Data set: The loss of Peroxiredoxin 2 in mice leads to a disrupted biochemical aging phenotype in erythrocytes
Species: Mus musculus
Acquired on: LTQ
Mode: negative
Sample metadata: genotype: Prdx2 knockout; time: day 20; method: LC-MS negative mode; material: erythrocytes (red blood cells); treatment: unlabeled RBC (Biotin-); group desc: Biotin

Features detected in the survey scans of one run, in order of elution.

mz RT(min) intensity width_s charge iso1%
481.8 4.05 1.8e3 3 - -
324.3 4.05 1.7e3 3 - -
275.9 4.05 1.6e3 3 - -
541.3 4.05 1.6e3 5 - -
518.3 4.05 1.6e3 3 - -
425.5 4.05 1.6e3 4 - -
741.2 4.05 1.4e3 3 - -
800.6 4.05 1.4e3 2 - -
253.2 4.05 1.2e4 3 - -
242.8 4.05 6.8e3 4 - -
260.5 4.05 3.1e3 3 - -
176.1 4.05 2.5e3 13 - -
266.6 4.05 2.4e3 7 - -
758.0 4.05 2.4e3 2 - -
469.5 4.05 2.3e3 3 - -
234.1 4.05 2.2e3 3 - -
226.3 4.05 2.2e3 16 - -
240.1 4.05 2.0e3 3 - -
465.8 4.05 1.9e3 3 - -
308.4 4.05 1.9e3 3 - -
306.4 4.05 1.8e3 2 - -
485.9 4.05 1.8e3 4 - -
436.7 4.05 1.6e3 3 - -
609.3 4.05 1.6e3 5 - -
512.7 4.05 1.6e3 3 - -
262.3 4.05 1.3e3 1 - -
221.1 4.06 3.7e3 3 - -
298.4 4.06 3.1e3 8 - -
392.6 4.06 2.7e3 5 - -
525.5 4.06 2.5e3 2 - -
555.8 4.06 2.1e3 3 - -
362.6 4.06 2.1e3 6 - -
376.8 4.06 2.0e3 3 - -
399.2 4.06 1.9e3 6 - -
332.5 4.06 1.9e3 5 - -
236.1 4.06 1.8e3 5 - -
394.7 4.06 1.7e3 6 - -
386.0 4.06 1.7e3 6 - -
715.4 4.06 1.7e3 3 - -
620.4 4.06 1.5e3 4 - -
296.4 4.06 1.5e3 3 - -
373.4 4.06 1.3e3 3 - -
500.6 4.07 2.3e3 2 - -
325.3 4.07 2.2e3 6 - -
673.2 4.07 2.1e3 2 - -
586.1 4.07 2.1e3 6 - -
302.8 4.07 1.9e3 6 - -
455.3 4.07 1.9e3 5 - -
434.0 4.07 1.9e3 2 - -
627.3 4.07 1.5e3 6 - -
456.1 4.07 1.4e3 6 - -
350.4 4.07 1.3e3 4 - -
610.6 4.07 1.3e3 10 - -
272.6 4.07 2.4e3 2 - -
371.0 4.07 2.4e3 3 - -
460.9 4.07 1.6e3 2 - -
222.1 4.07 1.5e3 2 - -
607.9 4.07 1.4e3 1 - -
170.2 4.08 4.0e3 4 - -
313.1 4.09 6.6e3 3 - -
268.4 4.09 2.3e3 8 - -
587.8 4.09 1.4e4 2 1 29
189.1 4.09 4.6e3 5 - -
686.4 4.09 3.3e3 2 - -
659.8 4.09 2.2e3 5 - -
532.7 4.09 2.2e3 3 - -
694.3 4.09 1.9e3 3 - -
365.6 4.09 1.7e3 6 - -
631.9 4.09 1.5e3 4 - -
656.3 4.09 1.4e3 2 - -
662.3 4.09 1.4e3 6 - -
301.7 4.10 5.0e3 4 - -
626.1 4.10 2.9e3 2 - -
687.4 4.10 2.7e3 3 - -
300.4 4.10 2.2e3 8 - -
296.1 4.10 2.0e3 3 - -
426.9 4.10 1.8e3 3 - -
358.7 4.10 1.6e3 3 - -
371.6 4.10 1.4e3 5 - -
603.6 4.11 1.8e3 4 - -
648.3 4.11 1.8e3 6 - -
388.8 4.11 1.6e3 4 - -
252.1 4.11 1.6e3 4 - -
447.0 4.11 1.6e3 3 - -
408.5 4.11 1.4e3 5 - -
418.6 4.12 3.2e3 5 - -
322.6 4.12 1.6e3 6 - -
321.4 4.12 1.6e3 3 - -
326.4 4.13 1.6e3 9 - -
348.9 4.13 1.5e3 4 - -
596.1 4.13 1.5e3 4 - -
396.8 4.13 1.5e3 12 - -
777.1 4.13 1.4e3 3 - -
330.4 4.13 3.4e3 35 - -
272.9 4.13 2.7e3 3 - -
303.5 4.13 1.7e3 10 - -
528.0 4.13 1.6e3 3 - -
459.7 4.13 1.5e3 2 - -
477.8 4.13 1.4e3 2 - -
673.5 4.13 1.3e3 1 1 68
329.2 4.14 3.0e3 6 - -
501.9 4.14 2.3e3 5 - -
356.1 4.14 2.0e3 4 - -
370.8 4.14 1.8e3 2 - -
292.3 4.14 1.5e3 3 - -
403.9 4.14 1.4e3 4 - -
315.0 4.15 4.4e3 3 - -
439.9 4.15 2.8e3 3 - -
294.1 4.15 2.4e3 7 - -
142.2 4.15 1.8e3 3 - -
430.8 4.15 1.8e3 4 - -
750.5 4.15 1.6e3 4 1 65
328.4 4.16 2.3e3 5 - -
369.3 4.16 1.4e3 5 - -
421.5 4.16 1.4e3 3 - -
373.0 4.16 2.7e3 5 - -
440.8 4.16 2.3e3 3 - -
351.0 4.16 2.2e3 4 - -
423.8 4.16 1.9e3 1 - -
305.1 4.16 1.5e3 2 - -
477.3 4.16 1.5e3 2 - -
385.6 4.16 1.5e3 3 - -
406.5 4.16 1.4e3 2 - -
216.0 4.16 1.3e3 4 - -
313.1 4.17 8.7e3 4 - -
622.4 4.17 1.7e3 4 - -
340.5 4.17 1.5e3 8 - -
162.1 4.18 7.7e3 3 - -
311.3 4.18 3.1e3 15 - -
416.9 4.18 2.6e3 3 - -
456.4 4.18 2.6e3 5 - -
287.0 4.18 2.5e3 4 - -
367.5 4.18 2.1e3 13 - -
252.0 4.18 2.0e3 5 - -
564.0 4.18 1.9e3 5 - -
419.7 4.18 1.7e3 4 - -
516.4 4.18 1.5e3 4 - -
443.4 4.18 1.5e3 4 - -
471.4 4.18 1.5e3 3 - -
534.9 4.18 1.3e3 8 - -
646.4 4.18 1.3e3 7 - -
673.2 4.19 2.0e3 1 1 65
460.5 4.19 1.7e3 5 - -
656.0 4.19 1.7e3 6 1 63
538.4 4.19 1.7e3 9 - -
479.5 4.19 1.6e3 4 - -
482.7 4.19 1.6e3 12 - -
533.5 4.19 1.5e3 3 - -
445.6 4.19 1.4e3 3 - -
503.3 4.19 1.4e3 5 - -
540.6 4.19 1.3e3 13 - -
494.7 4.19 1.3e3 4 - -
370.6 4.19 2.6e3 3 - -
314.3 4.19 2.4e3 5 - -
524.6 4.19 2.0e3 4 - -
362.8 4.19 1.7e3 4 - -
429.1 4.19 1.5e3 5 - -
630.6 4.19 1.3e3 1 - -
468.2 4.19 1.3e3 4 - -
434.6 4.20 1.8e3 7 - -
342.3 4.20 1.8e3 6 - -
484.3 4.20 1.5e3 9 - -
375.0 4.20 1.5e3 10 - -
437.3 4.20 1.4e3 4 - -
329.8 4.21 1.3e3 3 - -
347.1 4.21 1.3e3 3 - -
417.9 4.22 2.5e3 7 - -
671.4 4.22 2.5e3 5 - -
501.5 4.22 2.2e3 2 - -
309.0 4.22 1.9e3 3 - -
455.7 4.22 1.8e3 4 - -
462.8 4.22 1.6e3 2 - -
327.9 4.22 1.8e3 6 - -
504.3 4.22 1.7e3 5 - -
545.4 4.22 1.6e3 5 - -
604.1 4.22 1.6e3 5 1 45
416.6 4.22 1.5e3 2 - -
655.3 4.22 1.4e3 3 - -
395.5 4.22 1.4e3 11 - -
538.9 4.22 1.4e3 3 - -
506.1 4.22 1.3e3 4 - -
197.1 4.23 6.1e3 6 - -
502.2 4.23 4.4e3 5 - -
687.1 4.23 1.8e3 5 - -
494.1 4.23 1.6e3 3 - -
507.0 4.23 1.6e3 9 - -
302.6 4.23 1.6e3 5 - -
514.4 4.23 1.4e3 4 - -
427.4 4.23 1.4e3 6 - -
362.3 4.23 1.4e3 10 - -
547.9 4.23 1.4e3 9 - -
406.4 4.23 1.3e3 5 - -
400.5 4.24 2.9e3 5 - -
474.7 4.24 2.0e3 8 - -
649.4 4.24 1.7e3 3 - -
723.4 4.24 1.4e3 3 1 73
492.7 4.24 1.4e3 1 - -
333.8 4.25 3.4e3 9 - -
328.3 4.25 2.9e3 8 - -
273.1 4.25 2.6e3 4 - -
341.2 4.25 1.5e3 4 - -
296.4 4.25 1.5e3 5 - -
328.7 4.25 3.7e3 15 - -
558.7 4.25 2.2e3 2 - -
314.8 4.25 2.1e3 8 - -
456.2 4.25 2.1e3 4 - -
386.1 4.25 2.1e3 4 - -
459.0 4.25 1.8e3 3 - -
476.9 4.25 1.5e3 4 - -
565.2 4.25 1.4e3 3 - -
309.4 4.25 1.4e3 6 - -
418.4 4.26 3.6e3 6 - -
202.3 4.26 3.0e3 5 - -
444.7 4.26 1.7e3 8 - -
373.6 4.26 1.7e3 4 - -
550.3 4.26 1.5e3 4 - -
430.7 4.26 1.4e3 4 - -
357.9 4.26 1.4e3 12 - -
408.8 4.27 1.6e3 9 - -
417.0 4.27 1.6e3 2 - -
569.5 4.27 1.5e3 1 - -
363.6 4.28 2.8e3 5 - -
490.8 4.28 2.1e3 4 - -
428.5 4.28 1.7e3 9 - -
594.7 4.28 1.7e3 4 - -
392.7 4.28 1.6e3 5 - -
495.1 4.28 1.6e3 4 - -
624.5 4.28 1.5e3 5 - -
367.0 4.28 1.3e3 6 - -
371.1 4.29 3.5e3 4 - -
415.2 4.29 2.4e3 4 - -
247.0 4.29 2.1e3 15 - -
362.9 4.29 1.7e3 3 - -
412.9 4.29 1.6e3 8 - -
539.6 4.29 1.6e3 2 - -
354.2 4.29 1.5e3 5 - -
449.6 4.29 1.5e3 4 - -
525.0 4.29 1.4e3 4 - -
302.1 4.29 1.4e3 5 - -
496.7 4.29 1.4e3 10 - -
634.5 4.29 1.4e3 5 - -
122.4 4.30 1.5e4 3 - -
386.9 4.30 2.4e3 2 - -
606.0 4.30 2.2e3 4 - -
434.3 4.30 2.0e3 7 - -
326.4 4.30 1.8e3 5 - -
378.7 4.30 1.8e3 10 - -
628.9 4.30 1.7e3 3 - -
532.2 4.30 1.6e3 5 - -
406.8 4.30 1.5e3 4 - -
639.4 4.30 1.4e3 2 - -
686.4 4.30 1.4e3 4 - -
242.6 4.31 8.1e3 3 - -
315.3 4.31 1.7e3 9 - -
451.5 4.31 1.5e3 3 - -
435.6 4.31 1.3e3 5 - -
127.1 4.31 6.5e3 4 - -
500.7 4.31 2.2e3 5 - -
296.2 4.31 1.8e3 4 - -
616.9 4.31 1.7e3 4 - -
424.6 4.31 1.5e3 7 - -
587.0 4.31 1.5e3 6 - -
455.6 4.31 1.4e3 11 - -
564.4 4.31 1.3e3 8 - -
195.1 4.32 5.2e3 10 - -
440.5 4.32 4.6e3 17 - -
416.2 4.32 4.4e3 3 - -
481.4 4.32 2.0e3 6 - -
355.2 4.32 1.7e3 5 - -
403.3 4.32 1.5e3 7 - -
613.4 4.32 1.4e3 5 - -
461.4 4.32 1.4e3 13 - -
557.9 4.32 1.3e3 3 - -
288.7 4.33 2.3e3 3 - -
429.4 4.33 1.9e3 8 - -
476.4 4.33 1.8e3 5 - -
642.4 4.33 1.5e3 9 - -
706.9 4.33 1.4e3 3 - -
419.3 4.33 1.4e3 2 - -
594.2 4.33 1.4e3 5 - -
439.6 4.33 1.3e3 4 - -
417.3 4.34 4.1e3 3 - -
524.2 4.34 2.6e3 8 - -
572.3 4.34 1.7e3 9 - -
635.6 4.34 1.7e3 3 - -
659.7 4.34 1.7e3 3 - -
501.1 4.34 1.6e3 3 - -
491.8 4.34 1.5e3 3 - -
545.6 4.34 1.5e3 3 - -
509.9 4.34 1.5e3 3 - -
447.8 4.34 1.4e3 3 - -
450.9 4.34 1.4e3 3 - -
546.5 4.34 1.4e3 3 - -
445.7 4.34 1.3e3 4 - -
734.4 4.34 1.3e3 4 - -
348.6 4.34 2.4e3 5 - -
456.6 4.34 1.7e3 4 - -
425.9 4.34 1.6e3 4 - -
414.4 4.34 1.5e3 7 - -
438.0 4.34 1.5e3 4 - -
479.4 4.34 1.4e3 4 - -
261.2 4.35 7.9e3 3 - -
286.7 4.35 2.7e3 6 - -
238.2 4.35 1.7e3 4 - -
620.4 4.35 1.6e3 3 1 62
444.3 4.35 1.6e3 1 - -
342.1 4.35 1.5e3 3 - -
302.7 4.36 2.0e3 4 - -
639.5 4.36 2.0e3 3 - -
586.2 4.36 1.9e3 3 - -
656.3 4.36 1.7e3 5 - -
688.6 4.36 1.7e3 2 1 47
401.7 4.36 1.5e3 6 - -
248.2 4.37 3.8e3 2 - -
617.7 4.37 3.7e3 3 - -
618.8 4.37 3.6e3 4 - -
399.3 4.37 2.7e3 3 - -
548.3 4.37 2.2e3 3 1 45
661.9 4.37 1.7e3 7 - -
533.6 4.37 1.7e3 4 - -
676.5 4.37 1.7e3 5 - -
722.4 4.37 1.6e3 7 - -
274.1 4.37 1.6e3 8 - -
292.1 4.37 1.4e3 4 - -
638.2 4.37 1.4e3 5 - -
650.3 4.37 1.3e3 3 - -
534.3 4.37 7.7e3 3 1 33
396.0 4.37 1.7e3 6 - -
356.3 4.38 4.4e3 4 - -
399.0 4.38 4.0e3 3 - -
618.2 4.38 3.0e3 5 1 34
275.0 4.38 2.6e3 5 - -
396.6 4.38 2.5e3 5 - -
641.1 4.38 2.0e3 6 - -
345.7 4.38 1.7e3 3 - -
756.8 4.38 1.6e3 3 - -
532.3 4.38 1.5e3 2 - -
686.0 4.38 1.3e3 2 - -
429.0 4.38 1.3e3 7 - -
259.0 4.39 4.7e3 2 1 28
316.5 4.39 3.9e3 11 - -
461.0 4.39 1.8e3 2 - -
412.9 4.39 1.8e3 6 - -
739.8 4.39 1.3e3 3 - -
413.3 4.40 1.6e3 4 - -
324.7 4.40 1.5e3 3 - -
634.5 4.40 1.4e3 6 - -
622.9 4.40 1.3e3 4 - -
729.9 4.40 1.3e3 5 - -
313.0 4.41 6.1e3 2 - -
374.7 4.41 4.5e3 3 1 31
418.5 4.41 3.8e3 18 1 24
350.6 4.41 3.2e3 3 - -
314.8 4.41 2.0e3 4 - -
518.1 4.41 1.8e3 1 - -
424.6 4.41 1.6e3 3 - -
503.7 4.41 1.5e3 3 - -
462.1 4.41 1.4e3 5 - -
507.1 4.41 1.4e3 3 - -
369.4 4.41 1.4e3 7 - -
357.1 4.41 3.4e3 5 - -
524.5 4.41 2.4e3 8 1 45
325.2 4.41 2.3e3 17 - -
291.1 4.41 1.9e3 6 - -
323.1 4.41 1.8e3 9 - -
477.1 4.41 1.7e3 2 - -
484.9 4.41 1.6e3 3 - -
742.0 4.41 1.3e3 4 - -
429.8 4.41 1.3e3 6 - -
605.1 4.41 1.3e3 3 - -
308.2 4.41 1.3e3 5 - -
418.7 4.42 2.8e3 3 - -
273.1 4.42 2.3e3 3 - -
434.8 4.42 1.9e3 4 - -
355.8 4.42 1.8e3 6 - -
389.8 4.42 1.7e3 1 - -
344.5 4.42 1.6e3 5 - -
441.9 4.42 1.5e3 5 - -
644.2 4.42 1.5e3 3 - -
437.7 4.42 1.4e3 3 - -
747.1 4.42 1.4e3 3 - -
526.0 4.42 1.4e3 4 - -
568.5 4.42 1.4e3 5 - -
404.9 4.42 1.3e3 3 - -
484.6 4.43 2.0e3 4 - -
485.7 4.43 1.8e3 4 - -
302.2 4.43 1.7e3 6 - -
368.5 4.43 1.5e3 11 - -
607.8 4.43 1.5e3 5 - -
495.6 4.43 1.5e3 7 - -
358.7 4.43 1.3e3 3 - -
583.2 4.43 1.3e3 4 - -
206.2 4.44 5.2e3 3 - -
392.6 4.44 2.1e3 5 - -
371.8 4.44 2.1e3 6 - -
462.5 4.44 1.8e3 3 - -
400.2 4.44 1.8e3 7 - -
402.9 4.44 1.5e3 5 - -
409.9 4.44 2.1e3 2 - -
361.8 4.45 1.2e4 3 1 29
